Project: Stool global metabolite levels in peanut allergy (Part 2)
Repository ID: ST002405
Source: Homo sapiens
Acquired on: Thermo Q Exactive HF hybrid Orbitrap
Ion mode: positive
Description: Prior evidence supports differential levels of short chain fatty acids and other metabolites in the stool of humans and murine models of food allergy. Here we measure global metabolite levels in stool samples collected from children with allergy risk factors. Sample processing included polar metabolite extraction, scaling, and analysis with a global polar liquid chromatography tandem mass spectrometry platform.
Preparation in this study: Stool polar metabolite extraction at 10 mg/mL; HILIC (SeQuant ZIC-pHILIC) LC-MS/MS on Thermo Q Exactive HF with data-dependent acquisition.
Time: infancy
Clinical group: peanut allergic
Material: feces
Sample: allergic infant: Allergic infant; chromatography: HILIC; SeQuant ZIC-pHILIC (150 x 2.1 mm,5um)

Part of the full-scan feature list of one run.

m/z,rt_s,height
234.0777,815,2.8e5
122.0717,818,1.3e5
122.1207,819,1.5e5
146.0966,820,6.6e5
122.0723,822,1.6e5
321.0731,822,1.2e5
159.1850,823,2.7e5
272.1338,823,2.2e5
272.1359,824,3.4e5
191.0665,824,2.7e5
142.0978,824,1.8e5
378.1850,824,1.3e5
128.1073,824,1.2e5
103.1235,825,3.2e5
97.9919,825,1.8e5
159.1861,827,3.4e5
334.1231,829,5.5e5
163.1330,829,2.9e5
166.0647,829,1.9e5
246.1820,829,1.4e5
334.1249,831,6.8e5
689.2113,831,3.4e5
160.1465,831,3.0e5
213.0987,831,2.4e5
374.1172,831,2.4e5
374.1206,831,2.0e5
246.1800,831,1.5e5
118.0655,831,1.5e5
159.1134,834,3.2e5
122.0727,834,1.5e5
122.1214,834,1.2e5
146.9805,835,1.8e5
74.0971,835,1.3e5
148.0971,836,2.5e5
180.0869,837,1.7e5
391.1438,837,1.3e5
219.0106,838,1.5e5
201.9839,840,3.8e5
72.0815,840,1.6e5
146.9805,842,1.6e5
165.0679,842,1.4e5
329.1549,842,1.3e5
339.1765,844,6.5e5
684.2558,844,4.9e5
359.1514,845,3.0e5
471.2171,846,7.9e5
684.2576,846,4.7e5
72.0815,846,1.4e5
319.1598,848,6.0e5
136.0971,848,4.3e5
212.1936,848,3.2e5
263.0879,848,3.2e5
86.0970,848,3.1e5
359.1548,848,2.8e5
171.1492,848,2.3e5
214.0906,848,1.8e5
148.0971,848,1.7e5
228.1705,849,6.6e5
319.1622,849,4.2e5
160.0844,849,2.2e5
180.0448,849,1.8e5
472.2193,849,1.6e5
337.2843,851,2.9e5
213.0983,852,3.0e5
146.9806,852,1.5e5
828.2968,852,1.4e5
354.2867,852,1.2e5
760.7926,853,2.3e5
97.9918,853,1.9e5
125.0382,853,1.4e5
146.1177,853,1.2e5
268.1755,853,1.2e5
215.6730,854,1.9e5
377.1309,856,3.6e5
136.0972,856,3.1e5
162.0764,856,1.2e5
144.9825,857,4.2e5
84.0811,857,1.5e5
317.2168,857,1.3e5
226.2157,858,5.9e5
204.0870,858,5.7e5
377.1284,858,3.3e5
309.0661,858,2.8e5
353.1543,858,2.2e5
167.1180,858,2.0e5
207.1593,858,1.3e5
195.1614,858,1.3e5
862.3318,858,1.2e5
331.1483,860,8.3e5
128.1068,860,2.4e5
273.1431,860,2.1e5
215.1469,860,1.8e5
215.6731,860,1.7e5
354.2828,860,1.5e5
423.2279,861,3.5e5
100.0763,861,2.6e5
159.1130,861,2.3e5
171.1496,861,2.2e5
146.0814,861,2.2e5
212.0286,863,3.1e5
102.0919,863,3.1e5
309.2631,863,2.8e5
128.0711,863,2.7e5
309.0684,863,2.4e5
761.2901,863,2.1e5
373.1698,863,2.0e5
292.1572,863,1.5e5
88.0763,863,1.5e5
273.1453,863,1.2e5
144.9826,864,2.8e5
226.9639,864,2.1e5
202.2278,864,1.4e5
211.4096,866,2.8e5
228.1711,866,2.8e5
70.0650,867,5.8e5
212.1074,867,3.5e5
154.0734,867,2.2e5
368.1916,867,1.8e5
236.1830,869,2.9e5
195.0632,869,1.9e5
202.2278,869,1.4e5
94.0456,869,1.4e5
437.2886,870,5.1e5
225.3485,870,4.1e5
423.2247,870,3.9e5
125.0708,870,3.2e5
423.2730,870,3.1e5
117.0914,870,1.7e5
98.0605,870,1.6e5
70.0656,871,8.3e5
211.4067,871,6.5e5
212.8761,871,5.5e5
226.9654,871,3.9e5
163.1331,871,2.7e5
212.1707,873,4.7e5
212.2507,873,4.0e5
226.1893,873,3.0e5
195.1623,873,2.3e5
210.1241,873,2.0e5
212.0756,873,1.5e5
86.3598,873,1.4e5
107.8756,873,1.4e5
211.6307,873,1.2e5
256.1285,874,6.9e5
204.0870,874,4.5e5
451.3002,874,2.6e5
196.1099,874,2.2e5
437.2410,874,2.1e5
236.1845,874,2.0e5
128.1073,876,7.1e5
268.1775,876,5.7e5
437.2846,876,5.6e5
423.2691,876,4.8e5
125.0708,876,4.3e5
167.1182,876,3.6e5
212.8181,877,3.3e5
211.4639,877,3.1e5
225.4115,877,2.3e5
226.9019,877,2.1e5
124.0409,877,2.1e5
195.0638,877,2.0e5
152.1073,877,2.0e5
451.3054,877,1.9e5
211.7152,877,1.4e5
231.1816,877,1.4e5
248.1375,878,5.4e5
310.1703,878,5.4e5
97.9919,878,3.2e5
98.0601,878,2.2e5
191.1029,878,1.7e5
256.1297,880,7.5e5
132.1021,880,5.6e5
268.1757,880,5.6e5
212.0273,880,3.6e5
226.0314,880,2.6e5
166.0865,880,1.6e5
269.1411,880,1.4e5
118.0867,881,4.0e5
105.0704,881,3.5e5
226.2777,881,2.8e5
212.8733,881,2.5e5
374.1186,881,1.9e5
197.1173,881,1.6e5
166.0463,881,1.5e5
70.0650,882,4.7e5
204.0869,882,4.0e5
212.2524,882,3.0e5
212.1710,882,2.9e5
423.2287,882,2.5e5
212.1820,882,1.5e5
145.1027,884,4.9e5
248.1361,884,4.8e5
226.9659,884,3.6e5
144.9825,884,2.8e5
212.8762,885,4.3e5
225.3484,885,4.2e5
846.3083,885,3.0e5
270.1433,885,2.5e5
171.1496,885,2.0e5
107.8787,885,1.3e5
105.0704,886,3.3e5
213.0983,886,2.2e5
217.1549,886,1.9e5
163.1330,888,2.3e5
374.1215,888,1.5e5
212.0883,889,2.0e5
215.6733,889,1.8e5
117.0913,889,1.7e5
77.9403,889,1.4e5
86.3620,889,1.4e5
121.7847,889,1.4e5
212.1973,890,7.1e5
211.4640,890,1.5e5
226.0328,890,1.4e5
101.1079,890,1.4e5
398.2022,890,1.3e5
103.1234,892,1.9e5
193.0975,892,1.7e5
760.7930,892,1.4e5
145.0699,893,3.3e5
145.5494,893,3.1e5
100.0762,893,2.3e5
146.9803,893,1.8e5
120.0660,893,1.4e5
437.2441,894,1.4e5
122.0968,896,4.3e5
114.0917,897,6.9e5
145.0705,897,4.0e5
145.1975,897,3.5e5
145.1119,897,3.3e5
145.5175,897,2.0e5
144.7188,898,6.5e5
145.5503,898,5.8e5
81.0534,898,2.0e5
234.1215,898,1.4e5
166.0464,898,1.3e5
289.2608,900,3.1e5
144.7204,901,3.3e5
214.1464,901,2.3e5
70.0658,901,2.1e5
242.1597,901,1.9e5
236.1831,901,1.6e5
242.1618,902,1.8e5
72.0448,902,1.4e5
142.9388,902,1.4e5
101.1077,902,1.3e5
226.2147,903,3.1e5
144.7513,903,2.0e5
354.2836,903,1.4e5
289.2581,905,5.1e5
212.1942,905,5.0e5
145.1514,905,4.5e5
205.1550,905,2.8e5
204.0870,905,2.6e5
97.9919,905,2.4e5
146.9803,905,2.0e5
687.7647,905,1.6e5
120.0656,905,1.6e5
125.0711,905,1.4e5
212.8754,905,1.2e5
193.0975,906,3.9e5
196.1171,906,3.3e5
103.1235,906,2.7e5
144.7512,906,2.3e5
189.1233,906,1.2e5
228.1331,907,3.2e5
163.1332,910,1.9e5
124.0414,910,1.4e5
210.1242,911,2.3e5
97.9919,911,2.1e5
122.0968,912,2.9e5
687.7570,912,2.0e5
120.0658,912,1.5e5
398.2014,912,1.4e5
146.9805,914,1.9e5
89.0716,914,1.3e5
213.1368,915,2.4e5
100.0762,915,2.2e5
167.1162,915,1.9e5
87.1005,915,1.3e5
234.1211,915,1.3e5
149.1074,916,2.0e5
145.1150,916,1.5e5
145.1029,919,8.3e5
789.3007,921,3.3e5
260.1955,921,2.5e5
375.2251,922,3.9e5
145.1642,922,3.4e5
129.1108,922,1.2e5
188.6174,923,6.0e5
375.2219,923,5.0e5
209.1293,923,2.3e5
212.0847,923,2.2e5
171.1132,924,3.3e5
212.1957,924,2.2e5
226.2176,924,1.3e5
890.8396,925,5.5e5
260.1978,925,2.7e5
204.0870,927,6.2e5
131.1444,927,1.5e5
171.1496,927,1.4e5
210.1243,928,7.4e5
100.0763,928,4.1e5
122.0969,928,2.4e5
213.0990,928,2.0e5
224.1383,928,1.7e5
201.1418,928,1.5e5
88.0762,928,1.2e5
86.0607,928,1.2e5
309.1663,930,6.2e5
789.8085,930,1.3e5
97.9919,931,2.9e5
117.0914,932,1.5e5
204.0873,933,2.5e5
224.1401,933,2.4e5
229.1386,933,2.2e5
120.0660,933,1.7e5
201.1434,933,1.6e5
131.1437,933,1.5e5
206.1513,935,2.2e5
117.1026,936,3.9e5
124.0425,936,1.2e5
131.0903,937,7.9e5
131.1446,937,7.4e5
171.1495,937,1.3e5
227.1589,938,5.9e5
161.1289,938,1.6e5
244.1642,940,2.9e5
244.1665,940,2.5e5
131.1029,940,1.7e5
106.0867,941,1.8e5
104.0878,941,1.8e5
122.0067,942,2.0e5
104.0884,942,1.9e5
114.0697,942,1.4e5
218.1508,942,1.3e5
128.9538,944,4.8e5
193.0975,945,5.8e5
161.1288,945,1.7e5
131.1338,945,1.6e5
131.0636,945,1.4e5
131.1721,945,1.4e5
130.7618,946,1.8e5
131.4758,946,1.5e5
206.1522,947,6.5e5
133.1222,947,3.0e5
218.1488,947,1.7e5
171.1497,947,1.4e5
106.0869,947,1.2e5
131.0915,950,7.5e5
213.1429,950,6.1e5
104.1270,950,1.6e5
120.0660,950,1.6e5
114.1139,950,1.3e5
137.9841,950,1.3e5
131.1443,952,3.4e5
120.9725,952,1.5e5
131.0907,955,7.7e5
195.1134,956,3.6e5
234.0761,956,1.9e5
128.0709,956,1.8e5
131.0918,957,4.7e5
131.1459,957,4.5e5
331.1457,957,1.5e5
89.1079,957,1.2e5
163.1334,959,1.2e5
228.1344,964,5.6e5
193.0976,964,3.8e5
120.9728,964,1.9e5
102.0919,964,1.4e5
84.0815,965,5.0e5
161.1288,968,3.9e5
137.9844,968,1.2e5
234.0774,969,3.0e5
213.1429,970,5.4e5
228.1343,970,3.4e5
171.1131,970,3.1e5
146.9808,970,1.9e5
128.0710,971,1.6e5
309.1661,973,5.1e5
213.0977,973,1.6e5
118.0867,975,6.4e5
103.1235,975,6.2e5
100.0763,975,2.5e5
146.9807,975,2.1e5
171.1496,975,1.3e5
97.9919,977,3.3e5
180.0871,977,1.2e5
90.0556,978,4.5e5
128.0710,980,1.6e5
165.1027,982,2.6e5
204.1542,982,2.5e5
121.0409,982,1.5e5
166.0649,982,1.4e5
138.1201,983,1.5e5
121.0886,983,1.4e5
232.1657,987,3.5e5
122.0814,987,2.5e5
180.0873,987,1.3e5
195.1136,987,1.3e5
